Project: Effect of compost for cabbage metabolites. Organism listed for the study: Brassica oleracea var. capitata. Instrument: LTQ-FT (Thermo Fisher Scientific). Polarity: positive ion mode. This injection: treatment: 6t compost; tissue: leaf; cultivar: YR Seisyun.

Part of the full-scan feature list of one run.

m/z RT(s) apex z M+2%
457.127 1136 8.7e4 1 -
387.128 1136 5.9e4 - -
235.180 1138 2.7e5 1 -
613.126 1138 1.6e5 - -
633.202 1145 1.5e5 1 -
874.297 1145 6.8e4 1 -
235.180 1151 2.8e5 - -
663.213 1151 8.4e4 - -
904.308 1151 5.7e4 - -
570.218 1156 6.1e4 1 -
538.191 1160 6.4e4 - -
556.105 1162 5.1e5 1 7
404.155 1162 3.7e5 1 -
790.276 1162 1.5e5 1 -
225.076 1162 7.8e4 - -
404.151 1162 6.1e4 1 -
235.180 1166 2.6e5 - -
387.201 1168 2.0e5 - -
404.227 1168 5.2e4 - -
469.353 1182 5.1e4 - -
235.180 1189 2.9e5 - -
235.180 1207 3.1e5 - -
772.265 1227 8.3e4 1 -
251.085 1229 1.4e5 - -
455.107 1231 8.1e4 - -
379.038 1241 6.2e4 - -
418.022 1245 5.3e4 - -
235.180 1249 3.1e5 1 -
437.148 1261 2.9e5 1 -
839.260 1264 1.2e5 1 -
1080.354 1264 6.4e4 - -
869.271 1266 7.5e4 - -
469.353 1273 5.2e4 - -
236.184 1275 7.0e4 - -
235.180 1286 3.2e5 - -
380.032 1291 1.4e5 - -
379.038 1291 6.3e4 1 -
540.946 1310 5.0e4 - -
236.184 1342 6.9e4 - -
235.180 1348 3.2e5 1 -
697.233 1348 7.8e4 - -
235.180 1355 3.2e5 - -
496.131 1363 2.0e5 1 -
469.120 1363 5.5e4 - -
323.123 1376 3.3e5 1 -
306.097 1376 2.3e5 1 -
628.213 1376 1.2e5 1 -
914.370 1376 7.2e4 1 -
236.184 1376 7.0e4 - -
323.121 1376 6.6e4 - -
306.094 1376 5.1e4 - -
236.184 1384 6.4e4 - -
494.116 1387 5.7e4 1 -
235.180 1390 3.2e5 - -
531.170 1398 1.5e6 1 2
772.266 1398 6.1e5 1 10
772.227 1398 1.0e5 1 -
772.250 1398 9.0e4 1 -
266.232 1407 5.5e4 - -
236.184 1416 7.3e4 - -
501.160 1418 1.8e5 1 -
742.255 1418 1.5e5 1 -
379.038 1424 6.8e4 - -
540.612 1429 5.7e4 - -
235.180 1431 3.4e5 - -
236.184 1442 7.0e4 - -
531.170 1446 9.4e4 - -
772.265 1446 8.9e4 1 -
235.180 1450 3.3e5 - -
380.032 1453 1.4e5 1 -
457.206 1453 6.0e4 - -
469.353 1457 6.0e4 - -
235.180 1466 3.2e5 1 -
457.290 1473 5.8e4 - -
235.180 1477 3.4e5 - -
469.353 1493 6.1e4 - -
236.184 1506 5.1e4 - -
737.228 1512 1.0e6 1 11
737.194 1512 1.5e5 1 6
978.263 1512 5.6e4 1 -
978.323 1514 3.9e5 1 17
236.184 1514 7.6e4 - -
235.180 1523 3.5e5 - -
619.276 1525 7.2e4 - -
707.217 1534 2.1e5 1 -
948.313 1534 1.0e5 1 -
379.038 1534 6.7e4 - -
236.184 1536 8.0e4 - -
737.228 1543 1.1e5 - -
978.323 1546 6.0e4 1 22
235.180 1552 3.5e5 - -
376.029 1552 7.6e4 - -
266.232 1552 5.0e4 - -
236.184 1563 7.0e4 - -
235.180 1574 3.5e5 1 -
224.185 1589 5.0e4 - -
235.180 1603 3.6e5 - -
737.228 1603 2.6e5 1 -
978.323 1603 9.4e4 1 -
377.041 1605 8.8e4 - -
235.180 1632 3.7e5 1 -
235.180 1651 3.7e5 - -
235.176 1656 6.5e4 - -
379.038 1660 7.2e4 - -
811.418 1673 1.0e5 1 -
236.184 1673 7.3e4 - -
235.180 1690 3.7e5 - -
540.946 1704 6.4e4 - -
469.353 1707 5.7e4 - -
236.184 1717 7.8e4 - -
236.184 1733 6.2e4 - -
469.353 1735 6.1e4 - -
379.038 1741 7.6e4 - -
810.899 1753 5.1e4 - -
235.180 1755 3.6e5 - -
810.916 1764 2.1e5 - -
379.038 1768 7.1e4 - -
235.180 1773 3.7e5 1 -
377.041 1786 9.9e4 - -
235.180 1806 3.8e5 - -
236.184 1821 8.4e4 - -
540.946 1828 6.4e4 - -
378.039 1828 5.3e4 - -
235.180 1830 3.9e5 1 -
236.184 1856 9.2e4 - -
540.946 1864 7.5e4 - -
235.180 1873 3.8e5 - -
235.180 1888 3.9e5 - -
810.415 1890 2.5e5 - -
378.039 1892 5.2e4 - -
236.184 1896 8.6e4 - -
810.373 1898 5.6e4 - -
810.398 1909 6.3e4 - -
235.180 1913 3.8e5 - -
235.180 1921 3.8e5 1 -
469.353 1925 6.3e4 - -
469.353 1954 7.2e4 - -
235.180 1962 3.9e5 - -
235.180 1973 3.9e5 - -
236.184 1979 8.2e4 - -
609.256 1981 8.6e4 - -
540.946 2008 6.9e4 - -
378.039 2010 5.0e4 1 -
235.180 2012 4.0e5 1 -
609.269 2012 5.7e4 - -
316.284 2018 2.9e5 1 -
236.184 2034 9.0e4 - -
378.039 2038 5.4e4 - -
235.180 2055 4.2e5 1 -
1118.721 2059 1.9e5 1 -
236.184 2078 8.8e4 - -
318.300 2091 4.1e5 1 -
318.297 2091 8.5e4 1 -
318.293 2091 6.2e4 - -
235.180 2103 4.2e5 1 -
376.042 2103 5.1e4 1 -
379.038 2118 8.8e4 - -
236.184 2120 1.1e5 - -
235.180 2157 4.3e5 1 -
677.374 2159 7.2e4 1 -
694.400 2159 5.6e4 1 -
266.232 2161 6.3e4 - -
380.032 2165 1.8e5 - -
611.287 2167 5.2e4 1 -
609.291 2170 5.2e4 - -
236.184 2172 1.0e5 - -
376.042 2180 5.3e4 - -
380.032 2186 1.7e5 - -
404.206 2188 1.5e5 1 -
387.179 2188 1.3e5 - -
504.259 2188 6.0e4 1 -
266.232 2190 2.0e5 1 -
387.180 2191 1.4e5 - -
249.206 2193 6.7e4 - -
126.543 2196 1.2e5 - -
294.111 2198 5.2e4 - -
376.034 2200 1.6e5 - -
726.359 2200 1.6e5 1 -
253.078 2200 7.1e4 - -
126.541 2200 5.2e4 - -
253.085 2201 7.3e6 1 1
505.164 2201 1.6e6 1 6
253.081 2201 1.3e6 1 4
126.542 2201 2.1e5 - -
126.543 2201 2.1e5 - -
254.085 2201 1.6e5 - -
126.544 2201 8.9e4 - -
126.543 2201 6.0e4 - -
861.359 2203 6.9e4 1 -
235.180 2208 4.4e5 - -
609.270 2208 5.4e4 - -
379.039 2212 7.4e4 - -
380.032 2214 1.9e5 1 -
378.039 2214 5.1e4 - -
518.324 2217 1.2e5 - -
236.184 2219 9.4e4 - -
380.032 2246 1.8e5 - -
518.324 2252 1.1e5 1 -
379.038 2252 8.3e4 - -
376.042 2252 5.4e4 - -
469.353 2254 6.7e4 - -
235.180 2257 4.4e5 - -
380.032 2268 1.8e5 - -
236.184 2271 1.0e5 - -
235.180 2279 4.5e5 - -
378.039 2283 5.5e4 1 26
236.184 2287 1.0e5 - -
376.042 2287 5.3e4 - -
235.180 2291 4.4e5 1 -
469.353 2291 7.0e4 - -
235.180 2301 4.3e5 - -
253.086 2303 5.2e4 - -
235.180 2326 4.8e5 1 -
380.032 2326 1.8e5 - -
376.043 2328 5.1e4 - -
236.184 2341 1.0e5 - -
520.339 2355 7.0e4 - -
378.035 2357 6.0e5 - -
235.180 2363 4.7e5 1 -
376.043 2367 5.6e4 - -
469.353 2372 6.5e4 - -
380.032 2374 1.8e5 - -
236.184 2374 1.0e5 - -
469.353 2392 6.7e4 - -
520.339 2394 7.1e4 1 -
376.043 2397 5.2e4 - -
236.184 2409 1.1e5 - -
469.353 2409 5.8e4 - -
380.032 2417 1.8e5 1 -
378.035 2421 6.0e5 - -
377.041 2421 1.2e5 - -
236.184 2421 1.1e5 - -
432.238 2431 4.1e5 1 -
415.211 2431 3.7e5 1 -
532.290 2431 1.4e5 1 -
790.242 2431 1.3e5 1 83
846.443 2431 1.2e5 1 13
1023.485 2431 7.6e4 1 21
415.207 2431 5.3e4 - -
378.035 2435 6.0e5 - -
235.180 2435 5.1e5 1 -
599.409 2441 8.8e4 1 -
378.035 2445 5.9e5 - -
377.041 2445 1.2e5 - -
236.184 2447 1.2e5 - -
540.612 2451 1.2e5 - -
380.032 2460 2.0e5 - -
338.341 2470 6.6e4 1 -
380.032 2476 1.8e5 1 18
236.184 2478 1.2e5 - -
454.292 2478 9.7e4 1 -
778.539 2483 9.2e4 1 -
378.035 2485 6.3e5 - -
236.184 2486 1.2e5 - -
235.180 2501 5.1e5 1 -
380.032 2501 1.8e5 1 -
338.342 2501 6.8e4 - -
378.035 2503 6.4e5 - -
376.042 2509 6.0e4 1 -
496.340 2511 1.2e5 1 -
380.032 2524 1.7e5 - -
378.035 2526 6.1e5 - -
235.180 2526 4.9e5 - -
380.032 2532 1.8e5 - -
376.043 2532 5.8e4 - -
235.180 2534 4.7e5 - -
583.414 2536 5.7e4 1 -
380.032 2549 1.9e5 - -
236.184 2555 1.2e5 - -
378.035 2559 6.0e5 - -
380.032 2559 1.8e5 - -
376.043 2559 6.2e4 1 -
708.468 2565 5.2e4 - -
235.180 2567 5.3e5 1 -
378.035 2580 6.4e5 - -
380.032 2580 1.8e5 - -
377.041 2580 1.2e5 1 -
707.464 2582 1.2e5 - -
724.491 2595 5.1e4 - -
236.184 2599 1.1e5 - -
378.035 2603 6.3e5 - -
378.035 2615 6.4e5 - -
377.041 2615 1.2e5 - -
540.946 2617 9.0e4 - -
932.631 2625 7.1e4 - -
378.035 2629 6.6e5 1 29
235.180 2629 5.4e5 1 -
378.035 2660 6.5e5 - -
380.032 2674 1.9e5 - -
235.180 2676 5.5e5 - -
775.536 2676 1.2e5 - -
937.589 2676 6.7e4 - -
378.035 2682 6.8e5 1 31
613.482 2682 3.7e5 1 -
954.616 2682 3.4e5 1 18
1120.728 2682 5.3e4 - -
776.540 2684 5.5e4 1 -
236.184 2695 1.0e5 - -
378.035 2699 6.6e5 1 29
235.180 2711 5.6e5 - -
380.032 2715 2.1e5 - -
235.180 2721 5.6e5 1 -
235.176 2721 8.9e4 - -
378.035 2725 6.6e5 - -
716.567 2730 1.2e5 1 -
378.035 2742 6.9e5 - -
380.032 2742 1.9e5 - -
376.042 2742 7.1e4 - -
235.180 2750 5.5e5 - -
540.612 2754 9.3e4 - -
236.184 2756 1.2e5 - -
378.035 2758 6.8e5 - -
380.032 2760 2.0e5 1 -
380.032 2768 1.9e5 - -
236.184 2778 1.1e5 - -
380.032 2784 2.1e5 - -
378.035 2786 6.9e5 - -
377.041 2786 1.3e5 - -
376.043 2786 6.7e4 1 -
235.180 2798 5.9e5 - -
378.035 2799 7.1e5 - -
380.032 2799 2.2e5 - -
236.184 2809 1.2e5 - -
236.184 2817 1.3e5 - -
709.481 2817 9.6e4 - -
378.035 2827 6.4e5 - -
554.176 2828 5.8e4 - -
235.180 2830 5.7e5 - -
236.184 2842 1.2e5 - -
378.035 2853 6.9e5 1 31
235.180 2853 5.7e5 - -
540.612 2853 8.3e4 - -
377.042 2859 1.4e5 - -
235.180 2870 5.5e5 - -
726.507 2870 5.9e4 - -
380.032 2893 2.0e5 1 -
379.038 2895 1.1e5 - -
378.035 2906 7.3e5 - -
235.180 2908 6.0e5 1 -
716.568 2908 3.7e5 1 9
380.032 2908 2.1e5 - -
235.180 2916 5.6e5 1 -
378.035 2920 6.8e5 - -
380.032 2924 2.1e5 1 -
378.035 2942 7.2e5 - -
235.180 2942 5.9e5 1 -
378.035 2957 7.3e5 - -
236.184 2957 1.3e5 - -
235.180 2969 6.0e5 - -
378.035 2979 7.8e5 1 30
378.035 2988 7.5e5 - -
764.531 2988 3.8e5 1 2
1355.781 2988 7.2e4 1 40
585.451 2990 4.8e5 1 9
747.505 2990 1.8e5 1 15
764.492 2992 5.6e4 - -
764.515 2992 4.9e4 1 16
769.487 2994 8.7e4 - -
766.538 2994 6.1e4 - -
236.184 2998 1.1e5 - -
376.038 3000 8.8e5 - -
378.035 3000 7.6e5 1 -
236.184 3002 1.3e5 - -
377.041 3027 1.5e5 - -
236.184 3027 1.2e5 - -
732.562 3028 1.0e6 1 8
378.035 3028 8.2e5 - -
780.555 3028 1.8e5 1 12
235.180 3043 6.2e5 - -
377.041 3045 1.5e5 - -
379.038 3045 1.1e5 - -
768.563 3058 9.1e4 1 15
378.035 3060 8.0e5 - -
235.180 3060 6.5e5 - -
380.032 3060 2.5e5 - -
377.041 3060 1.5e5 - -
628.195 3060 6.4e4 - -
533.280 3071 3.5e5 1 6
235.180 3076 6.6e5 1 -
378.035 3078 7.9e5 - -
380.032 3078 2.3e5 1 4
732.562 3085 6.8e5 1 8
732.529 3087 8.2e4 1 9
732.580 3089 5.2e4 - -
376.038 3093 1.0e6 1 -
380.032 3093 2.5e5 - -
380.032 3100 2.5e5 1 -
235.180 3102 6.6e5 1 -
378.035 3111 8.9e5 - -
391.284 3113 1.0e5 - -
235.180 3114 6.7e5 1 -
379.038 3123 1.3e5 - -
377.041 3126 1.5e5 - -
380.032 3128 2.5e5 - -
236.184 3128 1.5e5 1 -
956.631 3128 9.9e4 1 17
1139.654 3132 2.0e5 1 -
236.184 3132 1.5e5 1 -
380.032 3135 2.4e5 - -
843.676 3137 9.7e4 1 -
